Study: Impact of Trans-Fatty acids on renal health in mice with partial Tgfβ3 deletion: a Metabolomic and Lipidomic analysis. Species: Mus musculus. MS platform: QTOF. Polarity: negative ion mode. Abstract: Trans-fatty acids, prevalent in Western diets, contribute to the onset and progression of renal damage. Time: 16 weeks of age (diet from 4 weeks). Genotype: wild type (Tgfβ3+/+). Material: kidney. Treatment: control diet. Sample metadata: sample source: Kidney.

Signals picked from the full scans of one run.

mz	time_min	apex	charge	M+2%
326.876	30.39	1.2e3	-	-
258.917	30.41	3.5e3	-	-
116.986	30.41	1.3e3	-	-
390.877	30.41	1.1e3	-	-
164.837	30.41	1.1e3	-	-
213.917	30.43	1.8e3	-	-
276.897	30.43	1.2e3	-	-
534.018	30.44	1.3e3	-	-
448.974	30.46	1.1e3	-	-
262.912	30.48	1.2e3	-	-
233.930	30.48	1.0e3	-	-
365.889	30.49	1.2e3	-	-
201.893	30.51	1.1e3	-	-
337.205	30.51	1.1e3	-	-
222.982	30.53	1.6e3	-	-
550.799	30.53	1.1e3	-	-
494.872	30.53	1.1e3	-	-
726.099	30.53	1.0e3	-	-
342.851	30.54	1.6e3	-	-
250.982	30.54	1.2e3	-	-
374.955	30.56	2.4e3	-	-
339.988	30.56	2.2e3	-	-
151.891	30.56	1.6e3	-	-
412.894	30.56	1.2e3	-	-
145.895	30.58	1.5e3	-	-
176.909	30.58	1.3e3	-	-
393.894	30.58	1.3e3	-	-
458.862	30.58	1.1e3	-	-
137.873	30.58	1.1e3	-	-
838.941	30.59	1.9e3	-	-
480.815	30.59	1.1e3	-	-
466.826	30.59	1.1e3	-	-
174.907	30.59	1.0e3	-	-
116.928	30.63	1.1e3	-	-
390.874	30.63	1.1e3	-	-
206.942	30.63	1.1e3	-	-
950.945	30.63	1.0e3	-	-
236.928	30.64	1.4e3	-	-
148.949	30.64	1.1e3	-	-
195.948	30.66	1.2e3	-	-
194.951	30.66	1.1e3	-	-
203.890	30.68	1.4e3	-	-
295.991	30.69	1.6e3	-	-
190.977	30.69	1.1e3	-	-
233.938	30.69	1.1e3	-	-
470.837	30.69	1.1e3	-	-
336.864	30.71	3.8e3	-	-
465.919	30.71	1.1e3	-	-
254.936	30.73	3.3e3	-	-
152.897	30.73	2.8e3	-	-
258.931	30.73	1.8e3	-	-
180.914	30.74	2.3e3	-	-
596.008	30.76	1.6e3	-	-
329.958	30.76	1.5e3	-	-
312.172	30.76	1.2e3	-	-
511.823	30.76	1.2e3	-	-
325.902	30.76	1.1e3	-	-
130.889	30.78	3.2e3	-	-
370.002	30.78	2.5e3	-	-
523.988	30.78	1.3e3	-	-
355.029	30.79	2.6e3	-	-
250.982	30.79	1.3e3	-	-
310.860	30.79	1.3e3	-	-
205.984	30.79	1.1e3	-	-
239.947	30.79	1.0e3	-	-
489.826	30.79	1.0e3	-	-
122.895	30.81	1.3e3	-	-
128.899	30.81	1.3e3	-	-
413.000	30.81	1.2e3	-	-
618.778	30.81	1.1e3	-	-
303.914	30.81	1.1e3	-	-
376.949	30.83	1.3e3	-	-
311.961	30.83	1.2e3	-	-
255.940	30.83	1.2e3	-	-
670.029	30.83	1.2e3	-	-
278.907	30.83	1.0e3	-	-
166.866	30.84	1.4e3	-	-
552.794	30.84	1.0e3	-	-
181.926	30.86	1.7e3	-	-
296.991	30.86	1.4e3	-	-
232.897	30.86	1.2e3	-	-
662.962	30.86	1.0e3	-	-
295.992	30.88	1.4e3	-	-
806.066	30.88	1.2e3	-	-
351.906	30.88	1.2e3	-	-
440.888	30.88	1.1e3	-	-
610.809	30.88	1.1e3	-	-
293.878	30.88	1.0e3	-	-
326.877	30.93	1.2e3	-	-
337.866	30.96	1.3e3	-	-
738.948	30.98	1.8e3	-	-
449.970	30.98	1.6e3	-	-
303.914	30.98	1.3e3	-	-
200.986	30.98	1.1e3	-	-
236.927	30.98	1.1e3	-	-
191.950	30.99	3.0e3	-	-
482.813	30.99	2.0e3	-	-
148.947	30.99	1.1e3	-	-
457.785	30.99	1.1e3	-	-
137.873	30.99	1.0e3	-	-
